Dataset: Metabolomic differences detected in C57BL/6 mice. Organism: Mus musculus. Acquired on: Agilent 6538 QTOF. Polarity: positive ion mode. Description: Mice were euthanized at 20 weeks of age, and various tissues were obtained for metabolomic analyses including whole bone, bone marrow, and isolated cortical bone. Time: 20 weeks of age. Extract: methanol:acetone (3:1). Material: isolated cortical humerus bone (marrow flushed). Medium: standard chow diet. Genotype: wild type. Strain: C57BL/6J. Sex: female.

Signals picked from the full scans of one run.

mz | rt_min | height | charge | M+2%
147.087 | 6.57 | 6.5e3 | - | -
397.326 | 6.57 | 6.2e3 | - | -
966.536 | 6.57 | 5.5e3 | 1 | 80
217.103 | 6.57 | 5.0e3 | - | -
842.141 | 6.57 | 4.8e3 | 2 | -
920.633 | 6.57 | 4.7e3 | 1 | -
840.125 | 6.57 | 4.3e3 | - | -
704.437 | 6.57 | 4.2e3 | - | -
149.021 | 6.57 | 4.1e3 | - | -
622.362 | 6.57 | 4.0e3 | - | -
913.591 | 6.57 | 3.5e3 | - | -
963.527 | 6.57 | 3.4e3 | - | -
816.115 | 6.57 | 3.3e3 | - | -
952.572 | 6.57 | 3.2e3 | 1 | -
911.577 | 6.57 | 3.1e3 | - | -
908.588 | 6.57 | 3.0e3 | - | -
915.608 | 6.57 | 3.0e3 | 1 | -
687.537 | 6.57 | 2.9e3 | - | -
130.155 | 6.57 | 2.7e3 | - | -
432.288 | 6.57 | 2.3e3 | - | -
104.954 | 6.57 | 2.3e3 | - | -
935.576 | 6.57 | 2.2e3 | - | -
980.591 | 6.57 | 2.2e3 | - | -
111.113 | 6.57 | 2.1e3 | - | -
961.526 | 6.57 | 2.1e3 | - | -
944.554 | 6.57 | 1.9e3 | - | -
937.587 | 6.57 | 1.9e3 | - | -
1086.476 | 6.57 | 1.9e3 | - | -
972.581 | 6.57 | 1.8e3 | - | -
965.532 | 6.57 | 1.8e3 | - | -
849.617 | 6.59 | 8.4e3 | 1 | -
840.630 | 6.59 | 8.3e3 | 2 | -
807.623 | 6.59 | 7.5e3 | - | -
865.647 | 6.59 | 7.5e3 | 1 | -
424.285 | 6.59 | 5.6e3 | - | -
406.334 | 6.59 | 5.6e3 | - | -
392.337 | 6.59 | 5.2e3 | - | -
826.621 | 6.59 | 4.5e3 | - | -
442.808 | 6.59 | 4.4e3 | - | -
821.639 | 6.59 | 4.4e3 | - | -
